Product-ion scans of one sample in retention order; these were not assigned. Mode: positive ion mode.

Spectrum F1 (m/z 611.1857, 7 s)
MZ 221.0926, intensity 5 / MZ 222.0790, intensity 5 / MZ 281.0486, intensity 10 / MZ 355.0722, intensity 5 / MZ 356.0793, intensity 10
MZ 372.1085, intensity 5 / MZ 392.8192, intensity 5 / MZ 415.0284, intensity 5 / MZ 424.9483, intensity 5 / MZ 430.0782, intensity 5
MZ 442.1755, intensity 5 / MZ 460.4480, intensity 5 / MZ 478.9916, intensity 5 / MZ 488.8629, intensity 5 / MZ 489.0722, intensity 5
MZ 566.9642, intensity 10 / MZ 609.2806, intensity 5 / MZ 611.1828, intensity 75 / MZ 611.1932, intensity 100

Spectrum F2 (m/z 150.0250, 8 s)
MZ 65.0369, intensity 4 / MZ 66.0434, intensity 4 / MZ 66.0492, intensity 4 / MZ 91.0594, intensity 4 / MZ 94.0402, intensity 4
MZ 94.0484, intensity 4 / MZ 108.0820, intensity 4 / MZ 121.9667, intensity 8 / MZ 122.0291, intensity 4 / MZ 122.0322, intensity 8
MZ 122.0369, intensity 8 / MZ 122.0540, intensity 4 / MZ 150.0220, intensity 35 / MZ 150.0255, intensity 77 / MZ 150.0289, intensity 100

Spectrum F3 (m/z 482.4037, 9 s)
MZ 89.0578, intensity 5 / MZ 89.0645, intensity 5 / MZ 130.1640, intensity 5 / MZ 221.1325, intensity 5 / MZ 227.2292, intensity 5
MZ 265.1542, intensity 5 / MZ 271.2838, intensity 5 / MZ 351.0131, intensity 5 / MZ 376.9099, intensity 5 / MZ 424.2583, intensity 5
MZ 437.3371, intensity 5 / MZ 438.8838, intensity 5 / MZ 451.7819, intensity 5 / MZ 464.2608, intensity 5 / MZ 465.3635, intensity 10
MZ 465.3757, intensity 21 / MZ 465.3879, intensity 10 / MZ 474.3091, intensity 5 / MZ 482.3991, intensity 100

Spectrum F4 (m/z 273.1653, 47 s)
MZ 59.0613, intensity 4 / MZ 168.9725, intensity 4 / MZ 169.1892, intensity 4 / MZ 172.1128, intensity 4 / MZ 184.9115, intensity 4
MZ 187.0194, intensity 4 / MZ 187.0947, intensity 4 / MZ 203.1929, intensity 4 / MZ 273.1649, intensity 100

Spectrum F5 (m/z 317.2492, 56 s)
MZ 256.9543, intensity 25 / MZ 256.9657, intensity 50 / MZ 256.9747, intensity 25 / MZ 257.9677, intensity 16 / MZ 258.1788, intensity 16
MZ 300.3096, intensity 25 / MZ 317.2452, intensity 100 / MZ 317.2503, intensity 91

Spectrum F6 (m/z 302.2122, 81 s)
MZ 165.1702, intensity 24 / MZ 207.1737, intensity 24 / MZ 225.1806, intensity 24 / MZ 260.9673, intensity 24 / MZ 285.1706, intensity 24
MZ 285.1873, intensity 62 / MZ 285.1921, intensity 38 / MZ 285.1992, intensity 50 / MZ 285.2255, intensity 38 / MZ 285.2517, intensity 24
MZ 285.2828, intensity 24 / MZ 289.2339, intensity 12 / MZ 291.8807, intensity 12 / MZ 302.2150, intensity 100

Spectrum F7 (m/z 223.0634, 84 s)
MZ 149.0231, intensity 13 / MZ 190.9972, intensity 5 / MZ 191.0011, intensity 13 / MZ 207.0312, intensity 81 / MZ 223.0631, intensity 100

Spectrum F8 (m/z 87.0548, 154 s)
MZ 59.0516, intensity 7 / MZ 59.0560, intensity 11 / MZ 59.0712, intensity 4 / MZ 59.0777, intensity 8 / MZ 69.0430, intensity 4
MZ 70.0327, intensity 4 / MZ 87.0534, intensity 100 / MZ 87.0573, intensity 66

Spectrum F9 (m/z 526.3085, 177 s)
MZ 104.1064, intensity 8 / MZ 177.1161, intensity 16 / MZ 327.1965, intensity 25 / MZ 509.3905, intensity 16 / MZ 509.4001, intensity 41
MZ 524.7861, intensity 16 / MZ 526.3019, intensity 100 / MZ 526.3084, intensity 75

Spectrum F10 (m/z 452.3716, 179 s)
MZ 59.0604, intensity 32 / MZ 85.0273, intensity 32 / MZ 239.1531, intensity 100 / MZ 365.2016, intensity 32 / MZ 367.8904, intensity 32
MZ 381.3029, intensity 32 / MZ 393.0653, intensity 32 / MZ 394.2287, intensity 32 / MZ 399.3396, intensity 32

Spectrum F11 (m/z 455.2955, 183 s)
MZ 62.0674, intensity 5 / MZ 314.2704, intensity 15 / MZ 437.2690, intensity 10 / MZ 437.2809, intensity 20 / MZ 437.2897, intensity 30
MZ 455.2902, intensity 100 / MZ 455.2992, intensity 100

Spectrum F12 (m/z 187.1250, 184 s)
MZ 57.0366, intensity 3 / MZ 60.0011, intensity 3 / MZ 88.0210, intensity 9 / MZ 104.9921, intensity 6 / MZ 145.0980, intensity 9
MZ 169.9674, intensity 9 / MZ 170.0835, intensity 3 / MZ 172.8067, intensity 3 / MZ 187.1255, intensity 100

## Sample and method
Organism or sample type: Homo sapiens
Preparation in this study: Plasma lipid extraction; UPLC (ACQUITY H-Class) coupled to TripleTOF 5600 mass spectrometer.
Sample: material: plasma; clinical group: cervical cancer
Dataset: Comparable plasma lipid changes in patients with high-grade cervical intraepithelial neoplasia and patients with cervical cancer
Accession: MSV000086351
